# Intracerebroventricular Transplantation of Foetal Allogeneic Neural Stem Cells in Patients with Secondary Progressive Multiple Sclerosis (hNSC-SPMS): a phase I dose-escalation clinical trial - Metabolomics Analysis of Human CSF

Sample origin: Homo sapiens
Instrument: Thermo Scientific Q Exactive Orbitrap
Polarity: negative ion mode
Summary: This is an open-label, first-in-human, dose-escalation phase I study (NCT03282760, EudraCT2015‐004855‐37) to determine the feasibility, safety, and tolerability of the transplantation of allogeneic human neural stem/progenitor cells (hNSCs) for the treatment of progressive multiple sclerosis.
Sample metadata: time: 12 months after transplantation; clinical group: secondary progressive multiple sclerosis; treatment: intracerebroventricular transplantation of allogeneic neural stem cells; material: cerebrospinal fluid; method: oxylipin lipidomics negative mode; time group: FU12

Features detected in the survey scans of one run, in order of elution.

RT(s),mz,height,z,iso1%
266,411.1580,5.7e4,-,-
266,187.1333,3.8e4,-,-
266,153.0661,2.9e4,-,-
266,136.0467,2.6e4,-,-
266,635.0371,1.6e5,1,49
266,171.0191,4.5e4,-,-
266,159.1016,3.8e4,-,-
266,499.0905,3.8e4,-,-
266,105.0444,2.5e4,-,-
267,645.0662,2.5e5,1,53
267,353.2006,2.0e5,1,19
267,523.0623,8.9e4,1,41
267,409.2725,6.3e4,-,-
267,159.0653,4.4e4,-,-
267,156.8939,4.2e4,-,-
267,108.0442,2.7e4,-,-
267,656.1603,5.9e4,-,-
267,187.0969,5.7e4,-,-
268,457.0511,1.2e5,-,-
268,102.9554,6.4e4,-,-
268,491.0005,3.5e5,-,-
268,418.9585,3.4e5,1,36
268,232.9244,3.3e5,-,-
268,208.9752,2.7e5,-,-
268,452.0722,2.6e5,1,40
268,226.9864,2.5e5,-,-
268,347.0116,2.4e5,-,-
268,350.9705,2.3e5,-,-
268,360.0832,1.9e5,-,-
268,491.9977,1.8e5,-,-
268,390.2652,1.2e5,-,-
268,347.0283,1.2e5,-,-
268,488.1074,1.1e5,-,-
268,527.0199,1.1e5,-,-
268,667.0475,1.1e5,-,-
268,487.0536,1.0e5,-,-
268,634.0149,9.6e4,-,-
268,244.9972,8.5e4,-,-
268,443.0122,8.0e4,-,-
268,128.9583,7.4e4,-,-
268,489.0013,6.9e4,-,-
268,348.0103,6.9e4,-,-
268,474.0936,6.3e4,-,-
268,469.0439,6.2e4,-,-
268,488.0041,5.7e4,-,-
268,641.1079,5.6e4,-,-
268,525.0560,5.2e4,-,-
268,201.0374,5.2e4,-,-
268,102.7794,4.8e4,-,-
268,745.1388,3.4e5,1,47
268,503.0693,2.8e5,1,35
268,388.2848,2.6e5,-,-
268,477.0931,2.6e5,1,45
268,701.2523,2.1e5,1,60
268,539.0940,2.1e5,1,42
268,761.1510,1.9e5,1,75
268,346.0308,1.9e5,-,-
268,274.9716,1.7e5,-,-
268,465.0551,1.6e5,1,26
268,305.9638,1.6e5,-,-
268,507.1390,1.3e5,1,33
268,361.0809,1.3e5,-,-
268,363.0423,1.2e5,-,-
268,417.0708,1.1e5,-,-
268,717.1052,9.3e4,1,58
268,507.1033,8.8e4,-,-
268,388.8605,7.9e4,-,-
268,473.0294,7.0e4,-,-
268,530.0037,6.8e4,-,-
268,505.1241,6.0e4,-,-
268,489.1100,5.9e4,-,-
268,599.3595,5.9e4,-,-
268,558.9895,5.7e4,-,-
268,491.1073,5.0e4,-,-
268,266.9614,4.3e4,-,-
268,234.9211,4.2e4,-,-
268,560.9862,4.0e4,-,-
268,127.0374,3.2e4,-,-
268,154.9953,2.6e4,-,-
269,465.0922,2.1e5,1,42
269,434.1294,2.0e5,-,-
269,301.0057,1.7e5,-,-
269,492.9978,1.5e5,1,37
269,689.1118,1.5e5,1,63
269,302.9853,1.3e5,-,-
269,180.9723,1.3e5,-,-
269,491.0896,1.3e5,-,-
269,287.0442,1.1e5,-,-
269,306.9612,1.1e5,-,-
269,397.2250,1.0e5,-,-
269,525.0398,1.0e5,-,-
269,483.0593,8.6e4,-,-
269,526.0409,7.9e4,-,-
269,282.9864,7.6e4,-,-
269,519.1401,6.3e4,-,-
269,511.0800,6.1e4,-,-
269,233.9237,5.3e4,-,-
269,534.9656,4.9e4,-,-
269,458.0499,4.6e4,-,-
269,112.0391,4.0e4,-,-
269,421.2277,2.0e5,-,-
269,482.1063,1.5e5,-,-
269,501.0512,1.2e5,1,41
269,319.2276,1.0e5,-,-
269,569.0669,7.0e4,-,-
269,284.9918,5.0e4,-,-
269,485.0545,4.7e4,-,-
269,131.0337,4.3e4,-,-
269,433.0132,1.1e5,-,-
269,583.4326,9.1e4,1,32
269,480.9735,5.3e4,-,-
269,369.1271,5.1e4,-,-
270,523.0615,1.5e5,1,53
270,432.0332,5.5e4,-,-
270,380.1589,4.6e4,-,-
270,136.0504,3.2e4,-,-
270,161.8931,2.9e4,-,-
270,118.9612,2.7e4,-,-
270,255.1966,4.5e4,-,-
270,257.2121,2.5e4,-,-
270,160.9727,2.5e4,-,-
270,409.2726,1.1e5,-,-
270,451.0229,1.0e5,-,-
270,372.0656,4.6e4,-,-
270,729.4797,4.0e4,-,-
270,227.1649,3.5e4,-,-
270,134.0348,2.9e4,-,-
270,153.0659,2.6e4,-,-
270,222.6787,2.3e4,-,-
271,619.2889,8.6e4,1,32
271,313.2385,8.3e4,-,-
271,313.0431,3.4e4,-,-
271,360.9724,2.9e4,-,-
271,124.0392,2.5e4,-,-
271,447.0643,3.3e5,1,36
271,409.0218,1.3e5,1,30
271,538.3151,7.9e4,-,-
271,358.0132,4.6e4,-,-
271,423.0441,4.4e4,-,-
271,226.0064,3.7e4,-,-
271,159.1017,2.6e4,-,-
271,255.1349,2.4e4,-,-
271,463.0774,5.1e4,1,35
271,156.9800,3.7e4,-,-
271,171.0656,2.4e4,-,-
272,657.1583,3.7e4,-,-
272,114.9328,3.1e4,-,-
272,148.8188,2.6e4,-,-
272,270.2156,2.6e4,-,-
272,512.2368,2.5e4,-,-
272,588.3308,1.1e5,1,33
272,289.9369,4.2e4,-,-
272,303.9888,3.2e4,-,-
272,439.1529,2.5e4,-,-
272,499.0719,3.5e4,-,-
272,327.0943,3.4e4,-,-
272,573.0905,2.8e4,-,-
272,242.9433,2.3e4,-,-
273,341.2697,6.0e4,-,-
273,345.1322,6.0e4,-,-
273,524.2782,3.8e4,-,-
273,789.4225,3.1e4,1,49
273,525.0407,4.3e4,-,-
273,158.8922,3.0e4,-,-
273,612.3309,2.6e5,1,38
273,680.3186,3.9e4,-,-
273,602.3024,2.5e4,-,-
273,281.2487,2.3e4,-,-
274,564.3309,2.7e5,1,31
274,485.0202,3.6e4,-,-
274,632.3190,3.6e4,-,-
274,158.9856,2.2e4,-,-
274,405.0348,2.8e4,-,-
274,554.3017,2.6e4,-,-
274,179.0557,2.4e4,-,-
275,407.2571,1.8e5,1,23
275,409.2728,1.2e5,1,22
275,297.2435,9.7e4,1,20
276,305.1760,2.1e5,1,21
276,503.2863,3.5e4,-,-
276,192.9281,3.1e4,-,-
276,564.3572,2.4e4,-,-
276,373.1631,2.3e4,-,-
276,307.0473,4.3e4,-,-
276,291.0161,2.3e4,-,-
277,500.2786,3.0e4,-,-
277,300.0434,1.0e5,-,-
277,656.3186,6.8e4,1,31
277,425.0713,6.4e4,1,31
277,323.1901,5.4e4,-,-
277,578.3021,5.3e4,-,-
277,317.0544,4.8e4,-,-
277,528.3089,4.7e4,-,-
277,301.0405,3.9e4,-,-
277,424.0744,3.8e4,-,-
277,199.1697,2.4e4,-,-
277,524.2783,2.2e5,1,28
277,243.1964,1.2e5,1,17
277,433.0120,8.1e4,-,-
277,316.0571,7.9e4,-,-
